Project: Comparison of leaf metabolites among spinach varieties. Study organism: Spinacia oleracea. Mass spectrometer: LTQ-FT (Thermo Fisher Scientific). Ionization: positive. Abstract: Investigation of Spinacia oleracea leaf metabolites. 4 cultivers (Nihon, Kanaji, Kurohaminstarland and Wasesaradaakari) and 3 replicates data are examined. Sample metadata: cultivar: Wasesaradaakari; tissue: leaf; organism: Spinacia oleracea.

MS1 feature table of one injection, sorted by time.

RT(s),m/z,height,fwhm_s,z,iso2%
1370,1083.355,6.9e4,9,-,-
1372,591.207,6.0e4,11,1,-
1376,609.217,1.5e5,11,1,-
1376,626.244,6.7e4,15,1,-
1384,235.181,1.3e5,13,-,-
1387,431.190,6.6e4,8,-,-
1387,509.129,5.6e4,10,-,-
1389,592.202,1.8e5,10,1,-
1389,448.217,1.0e5,6,1,-
1391,431.191,1.4e5,10,1,-
1391,291.097,1.2e5,13,-,-
1396,1251.563,2.0e5,11,1,25
1396,473.201,9.0e4,11,1,-
1396,1268.589,7.7e4,15,1,-
1396,490.228,7.6e4,11,-,-
1398,291.097,3.1e5,11,1,-
1398,695.363,6.8e4,13,1,-
1398,519.331,6.1e4,13,-,-
1400,1119.521,1.1e5,11,1,-
1400,308.124,4.7e4,15,-,-
1402,380.032,6.3e4,8,-,-
1404,817.219,5.8e5,9,1,10
1404,817.182,7.6e4,9,1,-
1415,847.189,1.6e5,12,1,9
1415,235.181,1.4e5,10,-,-
1418,847.229,1.4e6,12,1,13
1418,378.035,2.2e5,78,-,-
1418,380.032,7.3e4,24,-,-
1418,609.217,6.7e4,19,1,-
1420,509.129,2.6e5,9,1,-
1420,817.219,2.3e5,9,1,-
1425,509.092,1.3e5,9,1,-
1425,788.276,5.1e4,11,1,-
1425,266.232,4.7e4,18,-,-
1429,592.202,1.7e5,10,1,-
1431,696.609,4.7e4,22,2,-
1438,1015.198,7.0e4,20,1,20
1438,865.141,6.6e4,20,2,-
1438,696.108,6.5e4,26,1,-
1438,380.032,6.1e4,34,-,-
1438,1034.172,4.7e4,20,2,-
1441,694.161,2.5e5,20,1,7
1441,1032.225,1.5e5,20,1,20
1441,485.108,6.2e4,14,1,-
1441,589.191,6.1e4,9,-,-
1443,677.134,5.8e4,28,-,-
1445,715.081,5.9e4,28,1,-
1450,847.229,7.4e4,10,1,-
1465,523.121,1.7e5,10,-,-
1465,261.554,1.4e5,13,2,-
1465,261.550,4.9e4,10,2,-
1466,523.107,5.6e6,13,1,2
1466,380.032,7.2e4,13,1,-
1466,261.551,5.9e4,13,2,-
1468,1045.210,6.4e5,13,1,17
1468,376.038,3.3e5,116,1,81
1468,235.180,1.7e5,31,1,-
1468,261.555,1.4e5,7,2,-
1468,261.557,5.1e4,13,2,-
1468,266.232,4.8e4,42,-,-
1473,679.297,1.9e5,10,1,-
1478,378.035,2.0e5,11,-,-
1489,540.612,4.9e4,45,-,-
1493,235.180,1.3e5,24,1,-
1496,679.297,2.1e6,10,1,5
1496,380.032,6.6e4,21,-,-
1496,379.639,6.3e4,10,2,-
1496,339.649,5.7e4,10,2,-
1507,523.144,6.4e4,7,-,-
1508,507.113,5.1e5,8,1,-
1519,537.123,5.2e6,11,1,2
1519,1073.241,8.0e5,10,1,19
1519,378.035,2.4e5,163,1,-
1519,268.562,1.7e5,11,-,-
1519,268.564,5.0e4,11,-,-
1519,268.566,4.8e4,10,-,-
1521,537.139,1.0e5,11,1,89
1521,556.097,6.3e4,10,2,-
1526,677.281,1.0e5,10,1,-
1545,380.032,5.9e4,17,-,-
1551,731.465,6.2e4,51,-,-
1553,731.298,6.1e4,46,3,-
1554,765.297,1.9e5,10,1,11
1567,609.144,5.5e4,9,-,-
1580,380.032,5.9e4,27,-,-
1586,1265.578,1.7e5,12,1,27
1586,653.134,5.4e4,10,-,-
1586,1282.605,5.3e4,12,1,-
1590,224.185,5.5e4,9,-,-
1592,807.345,8.3e4,9,-,-
1604,503.336,5.7e4,18,-,-
1606,1367.610,2.4e5,12,1,24
1606,703.282,8.0e4,12,2,-
1606,811.417,6.6e4,89,1,-
1606,1368.111,5.8e4,10,-,-
1608,825.390,1.3e5,16,1,-
1608,987.443,8.1e4,16,1,-
1614,1235.569,1.5e5,11,1,26
1614,679.368,1.1e5,16,1,-
1614,1252.595,6.4e4,6,-,-
1614,839.370,5.2e4,13,1,-
1616,706.453,8.9e4,17,-,-
1617,380.032,7.3e4,31,-,-
1617,706.545,6.7e4,20,-,-
1619,706.636,7.6e4,21,-,-
1623,521.092,4.6e6,13,1,2
1623,1041.180,5.2e5,15,1,16
1623,376.038,3.0e5,82,1,-
1623,260.547,1.4e5,13,2,-
1623,647.750,5.0e4,13,-,-
1625,706.726,5.5e4,11,-,-
1630,376.038,2.7e5,40,-,-
1642,1235.569,3.2e5,13,1,24
1642,503.336,8.7e4,11,1,-
1642,1252.595,8.7e4,13,-,-
1642,811.410,7.3e4,11,1,-
1642,707.268,5.2e4,14,-,-
1648,380.032,6.0e4,28,-,-
1655,1103.526,1.5e5,9,1,26
1655,679.368,1.2e5,11,1,-
1655,1120.553,1.1e5,11,1,-
1657,378.035,1.9e5,12,-,-
1669,823.375,4.3e5,14,1,13
1669,1002.454,1.2e5,12,1,16
1669,985.428,1.0e5,11,1,-
1672,505.097,1.2e6,9,1,2
1672,378.035,2.1e5,11,1,-
1672,235.180,1.7e5,210,-,-
1672,1009.188,9.2e4,7,-,-
1672,377.041,4.8e4,52,-,-
1674,1039.199,1.5e5,7,1,-
1677,380.032,6.6e4,13,-,-
1677,267.554,5.2e4,13,2,-
1680,535.108,3.1e6,11,1,3
1680,1069.210,4.5e5,11,1,18
1680,376.038,2.9e5,39,-,-
1680,378.035,2.4e5,73,-,-
1680,235.181,1.9e5,8,-,-
1680,267.555,7.2e4,8,2,-
1686,809.396,1.5e5,19,-,-
1686,593.113,5.5e4,9,-,-
1687,988.475,1.5e5,18,1,14
1689,971.449,2.3e5,18,1,15
1710,1426.646,5.7e4,15,1,-
1712,1409.618,1.9e5,15,1,34
1712,724.287,7.0e4,12,2,-
1712,1277.576,6.1e4,9,1,-
1712,1410.120,4.7e4,9,-,-
1719,1307.588,1.4e5,8,1,-
1722,380.032,7.2e4,39,1,-
1722,377.041,4.7e4,32,-,-
1724,439.357,8.1e4,9,-,-
1724,1076.563,5.8e4,9,1,-
1727,1277.576,6.3e4,11,1,-
1736,380.032,6.3e4,64,-,-
1740,807.379,5.5e4,17,1,-
1740,607.128,5.1e4,11,1,-
1740,969.432,4.8e4,17,1,-
1742,986.458,5.2e4,17,1,-
1754,378.035,2.0e5,8,-,-
1756,347.076,6.1e4,9,-,-
1758,669.144,9.0e4,11,1,-
1763,809.395,1.0e5,16,-,-
1763,988.474,5.8e4,16,1,-
1772,932.780,5.3e4,18,-,-
1772,932.637,5.1e4,31,-,-
1772,932.494,5.0e4,37,-,-
1774,663.302,5.4e4,14,1,-
1779,699.155,5.3e5,11,1,7
1783,378.035,2.2e5,35,-,-
1791,1155.841,7.7e4,10,3,-
1795,1277.577,2.1e5,12,1,27
1795,1294.605,6.9e4,11,1,-
1814,1145.535,6.4e4,10,1,-
1814,1162.562,4.9e4,18,-,-
1820,380.032,6.8e4,51,1,-
1828,793.400,1.4e5,22,1,8
1828,972.480,9.9e4,28,1,13
1828,439.357,9.6e4,28,1,-
1838,376.038,3.0e5,142,-,-
1838,378.035,2.2e5,89,-,-
1838,969.347,6.0e4,43,-,-
1840,713.171,3.6e5,11,1,-
1840,807.790,5.2e4,46,3,-
1840,969.547,4.9e4,37,-,-
1842,808.292,6.5e4,37,-,-
1847,807.957,9.5e4,41,-,-
1852,645.291,2.5e5,12,1,-
1859,376.038,2.9e5,14,1,-
1861,683.160,1.6e5,11,1,-
1865,380.032,6.1e4,15,-,-
1876,731.291,3.0e5,10,1,10
1876,376.038,2.8e5,17,1,9
1876,235.181,1.3e5,10,-,-
1904,376.038,2.7e5,66,1,-
1906,235.180,1.6e5,64,-,-
1906,380.032,6.6e4,208,-,-
1914,667.128,8.2e4,8,1,-
1919,378.035,2.4e5,43,-,-
1919,810.415,1.6e5,869,-,-
1919,540.946,5.3e4,304,-,-
1935,697.139,5.8e5,12,1,8
1950,376.038,2.5e5,18,1,78
1952,993.155,8.6e4,48,-,-
1952,992.954,8.1e4,52,-,-
1952,992.754,6.2e4,52,-,-
1952,993.355,6.2e4,56,-,-
1979,235.180,1.5e5,26,1,-
1979,316.284,1.3e5,6,-,-
1979,697.139,5.1e4,11,1,-
1994,376.038,2.7e5,45,-,-
1994,378.035,2.0e5,44,-,-
1994,810.916,1.4e5,878,-,-
1994,811.418,6.2e4,848,-,-
1998,651.134,6.1e4,10,1,-
2000,230.248,5.7e4,8,-,-
2002,711.154,2.4e5,12,1,10
2002,235.180,1.5e5,25,-,-
2014,376.038,2.5e5,34,-,-
2014,378.035,2.0e5,18,-,-
2020,235.180,1.5e5,20,-,-
2024,681.144,3.5e5,12,1,8
2032,235.180,1.6e5,21,-,-
2043,376.038,2.6e5,37,-,-
2043,378.035,2.0e5,73,-,-
2074,376.038,2.4e5,15,-,-
2086,235.181,1.5e5,15,-,-
2086,380.032,6.4e4,31,-,-
2095,376.038,2.5e5,15,-,-
2101,378.035,1.9e5,16,1,-
2117,380.032,6.6e4,10,-,-
2119,378.035,2.0e5,10,-,-
2133,235.181,1.5e5,10,-,-
2137,378.035,2.1e5,38,-,-
2137,380.032,5.9e4,20,-,-
2139,809.395,1.2e5,16,-,-
2139,826.422,6.2e4,16,1,-
2141,823.374,7.9e4,16,1,-
2151,380.032,6.5e4,30,-,-
2159,677.374,2.5e5,10,1,-
2159,694.400,2.2e5,10,1,6
2163,1092.315,1.2e5,16,1,-
2163,1092.065,7.2e4,16,2,-
2163,1092.817,5.1e4,18,-,-
2167,378.035,2.0e5,28,1,-
2167,235.180,1.6e5,111,1,-
2173,266.232,1.1e5,6,1,-
2177,376.038,2.7e5,92,1,-
2177,387.181,8.6e4,5,1,-
2178,266.232,1.6e5,13,1,-
2178,404.206,1.4e5,9,1,-
2178,387.180,1.0e5,7,1,-
2178,380.032,6.9e4,19,-,-
2178,249.206,5.2e4,16,-,-
2178,762.211,5.1e4,11,1,77
2186,266.232,9.4e4,14,-,-
2191,254.089,3.1e5,5,-,-
2194,126.543,1.0e5,13,-,-
2194,126.542,6.1e4,13,-,-
2196,253.086,4.4e6,11,1,1
2196,505.164,6.8e5,10,1,8
2197,253.082,4.9e5,8,1,5
2197,235.181,1.3e5,11,-,-
2197,126.543,1.2e5,7,-,-
2197,126.542,6.6e4,7,-,-
2202,253.086,1.5e6,8,-,-
2202,677.374,1.3e5,10,-,-
2202,380.032,7.1e4,20,-,-
2204,376.038,2.8e5,123,-,-
2204,235.180,1.7e5,21,1,-
2204,694.400,1.5e5,10,1,-
2206,266.232,5.4e4,33,-,-
2215,469.353,4.7e4,69,1,-
2219,378.035,2.2e5,94,-,-
2219,235.181,1.7e5,7,-,-
2227,235.181,1.5e5,16,-,-
2232,599.409,1.5e5,14,1,10
2235,380.032,6.3e4,56,-,-
2247,476.277,6.4e4,10,1,-
2250,615.404,5.5e4,13,1,-
2259,518.324,1.7e5,10,1,-
2259,253.086,4.9e4,13,-,-
2266,380.032,7.0e4,44,-,-
2288,378.035,2.1e5,7,1,-
2296,235.181,1.5e5,8,-,-
2298,518.324,1.7e5,12,1,-
2303,378.035,2.1e5,32,-,-
2317,622.274,5.5e4,186,-,-
2320,736.491,6.9e4,200,-,-
2324,621.270,1.2e5,187,-,-
2348,378.035,2.2e5,40,-,-
2350,478.293,1.0e5,10,1,-
2360,380.032,6.7e4,60,-,-
2363,376.039,2.2e5,14,-,-
2365,378.035,1.9e5,9,-,-
2367,1102.818,4.7e4,13,-,-
2376,235.181,1.5e5,11,1,-
2388,599.409,3.5e5,11,1,10
2390,478.293,9.1e4,11,1,-
2390,380.032,6.5e4,29,-,-
2394,756.554,3.9e5,332,-,-
2394,378.035,2.4e5,35,1,31
2396,235.180,1.8e5,41,-,-
2396,338.341,6.1e4,13,-,-
2403,758.560,5.2e4,236,-,-
2414,520.340,1.7e5,11,1,-
2416,415.211,2.3e5,9,1,-
2416,790.243,7.2e4,13,1,76
2416,846.443,6.9e4,9,1,-
2416,1023.486,4.8e4,11,1,-
2417,432.238,2.9e5,11,1,-
2417,380.032,7.1e4,33,-,-
2417,649.385,4.8e4,9,1,-
2427,378.035,2.2e5,45,-,-
2429,532.348,8.8e4,10,1,-
2429,515.321,5.2e4,10,1,-
2436,599.409,5.3e4,10,1,-
2437,540.612,7.4e4,854,-,-
2442,338.341,1.1e5,23,-,-
2444,380.032,6.4e4,13,-,-
2447,757.557,2.0e5,291,-,-
2452,380.032,6.5e4,6,-,-
2456,338.342,1.6e5,12,-,-
2456,380.032,6.6e4,6,-,-
2459,520.340,1.9e5,12,1,-
2466,532.348,1.5e5,9,1,-
2466,515.321,1.4e5,11,1,-
2466,380.032,6.7e4,14,-,-
2474,377.041,5.0e4,25,-,-
2475,235.180,1.9e5,94,1,-
2486,338.342,1.8e5,27,-,-
2489,583.414,1.7e6,15,1,7
2492,584.427,5.7e4,12,-,-
2492,291.708,5.2e4,13,2,-
2492,583.432,4.9e4,12,1,-
2493,338.342,1.7e5,12,-,-
2507,454.293,1.0e5,12,1,-
2507,380.032,7.1e4,12,-,-
2513,378.035,2.4e5,68,-,-
2513,235.180,1.8e5,12,1,-
2514,338.342,1.8e5,37,1,-
2514,780.571,1.0e5,38,1,-
2522,235.180,1.6e5,20,-,-
2536,714.507,6.2e4,115,-,-
2548,338.342,1.5e5,30,-,-
2557,781.575,7.3e4,26,-,-
2560,390.278,5.8e4,17,-,-
2575,235.180,1.9e5,9,-,-
2577,780.540,2.6e5,71,1,-
2583,778.524,1.3e5,15,-,-
2585,235.180,2.0e5,22,-,-
2587,378.035,3.4e5,185,-,-
2587,1118.724,7.7e4,235,-,-
2587,390.278,7.4e4,28,2,-
2588,778.540,1.3e6,74,1,-
2588,776.541,1.1e5,89,-,-
2588,781.576,9.5e4,76,-,-
2590,780.555,3.4e6,91,1,10
2594,377.042,6.3e4,158,1,72
2599,954.618,5.4e5,103,1,15
2599,390.268,5.7e4,99,-,-
2600,235.180,1.9e5,10,-,-
2602,781.544,1.5e5,50,-,-
2605,775.538,2.1e5,91,-,-
2605,390.279,1.0e5,55,-,-
2605,781.495,4.7e4,41,-,-
2608,613.484,6.0e5,94,1,7
2608,780.522,3.6e5,132,1,11
2608,780.572,2.0e5,131,-,-
2608,778.506,1.4e5,89,1,-
2608,780.586,7.8e4,124,1,-
2608,784.551,5.4e4,298,-,-
2608,488.272,5.3e4,38,-,-
2609,376.038,4.2e5,624,-,-
2609,380.032,1.0e5,100,1,-
2612,496.340,1.0e5,13,1,-
2615,937.591,2.5e5,94,1,-
2624,786.593,7.5e4,117,1,-
2628,235.181,1.9e5,18,-,-
2628,390.281,8.5e4,7,-,-
2628,954.598,7.4e4,21,1,-
2631,784.586,7.6e5,101,1,-
2640,235.180,2.1e5,12,1,-
2646,778.524,6.6e4,21,-,-
2649,380.032,9.2e4,9,-,-
2649,1119.728,4.9e4,201,-,-
2653,390.279,6.0e4,60,-,-
2670,380.032,8.1e4,15,-,-
2672,235.180,1.9e5,42,-,-
2680,380.032,8.1e4,9,-,-
2691,380.032,7.5e4,24,-,-
2721,378.035,2.7e5,51,-,-
2721,235.181,1.9e5,6,1,-
2721,380.032,7.8e4,22,-,-
2734,750.507,8.6e4,59,-,-
2739,235.180,1.8e5,28,1,-
2748,380.032,8.3e4,23,-,-
2753,540.947,5.7e4,231,-,-
2761,235.181,1.7e5,10,-,-
2766,540.612,6.0e4,249,-,-
